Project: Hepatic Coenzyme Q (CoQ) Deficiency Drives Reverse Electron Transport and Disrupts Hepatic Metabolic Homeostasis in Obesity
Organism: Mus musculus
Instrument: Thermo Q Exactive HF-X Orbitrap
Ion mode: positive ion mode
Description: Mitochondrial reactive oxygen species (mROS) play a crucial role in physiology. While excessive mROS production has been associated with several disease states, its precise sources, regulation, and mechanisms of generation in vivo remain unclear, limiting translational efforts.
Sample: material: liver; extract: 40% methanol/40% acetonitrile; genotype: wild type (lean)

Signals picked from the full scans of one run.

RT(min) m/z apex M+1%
5.71 288.149 1.6e5 -
5.71 274.060 1.5e5 -
5.71 268.043 7.6e4 -
5.71 380.956 6.3e4 -
5.71 350.046 6.1e4 -
5.71 127.033 6.0e4 -
5.71 240.181 5.6e4 -
5.71 308.035 4.4e4 -
5.71 231.093 3.6e4 -
5.71 161.165 2.9e4 -
5.71 195.018 2.8e4 -
5.71 89.072 2.4e4 -
5.71 380.024 2.2e4 -
5.71 433.284 1.9e4 -
5.73 177.007 2.0e5 -
5.73 225.207 8.7e4 -
5.73 214.954 4.8e4 -
5.73 132.077 3.7e4 -
5.73 134.118 2.7e4 -
5.73 299.970 2.6e4 -
5.73 168.150 2.5e4 -
5.73 251.070 2.3e4 -
5.73 199.949 1.9e4 -
5.75 218.034 2.3e5 9
5.75 127.050 1.2e5 -
5.75 175.985 6.4e4 -
5.75 176.023 5.7e4 -
5.75 226.988 5.0e4 -
5.75 140.997 4.0e4 -
5.75 162.006 3.3e4 -
5.75 156.979 2.6e4 -
5.75 125.108 2.4e4 -
5.75 81.045 2.4e4 -
5.75 154.134 2.3e4 -
5.75 144.102 2.2e4 -
5.75 123.092 2.0e4 -
5.75 147.992 1.9e4 -
5.75 257.960 1.8e4 -
5.77 220.971 2.2e5 -
5.77 344.985 2.1e5 10
5.77 138.968 1.9e5 15
5.77 244.932 1.4e5 -
5.77 199.039 1.2e5 -
5.77 116.986 9.4e4 -
5.77 202.922 9.3e4 -
5.77 142.035 8.3e4 -
5.77 96.958 4.7e4 -
5.77 378.960 4.6e4 -
5.77 320.918 4.2e4 -
5.77 97.077 3.0e4 -
5.77 247.004 2.7e4 -
5.77 502.974 2.3e4 -
5.77 140.032 2.1e4 -
5.77 339.963 1.9e4 -
5.77 374.858 1.8e4 -
5.79 235.913 2.4e5 -
5.79 233.915 2.4e5 -
5.79 302.974 1.8e5 -
5.79 204.940 1.4e5 -
5.79 268.998 1.3e5 -
5.79 248.149 1.2e5 -
5.79 286.943 9.9e4 -
5.79 296.957 9.7e4 -
5.79 420.971 9.0e4 -
5.79 255.981 8.0e4 -
5.79 263.985 7.8e4 -
5.79 168.946 7.4e4 -
5.79 162.009 7.1e4 -
5.79 162.929 6.3e4 -
5.79 162.969 6.0e4 -
5.79 362.929 5.2e4 -
5.79 179.995 5.1e4 -
5.79 426.988 4.4e4 -
5.79 280.954 4.4e4 -
5.79 410.105 4.1e4 -
5.79 304.970 3.7e4 -
5.79 181.974 3.6e4 -
5.79 338.945 3.5e4 -
5.79 213.970 3.4e4 -
5.79 280.926 3.1e4 -
5.79 263.977 2.9e4 -
5.79 402.921 2.7e4 -
5.79 281.952 2.7e4 -
5.79 214.112 2.5e4 -
5.79 182.026 2.2e4 -
5.79 322.914 2.1e4 -
5.79 266.975 2.1e4 -
5.79 222.055 2.1e4 -
5.79 384.977 2.1e4 -
5.79 223.009 2.0e4 -
5.79 292.960 1.9e4 -
5.79 308.886 1.8e4 -
5.81 186.009 2.2e5 -
5.81 123.965 1.8e5 -
5.81 131.962 8.6e4 -
5.81 166.086 5.7e4 -
5.81 241.050 4.8e4 -
5.81 237.911 4.3e4 -
5.81 176.983 3.6e4 -
5.81 176.128 3.4e4 -
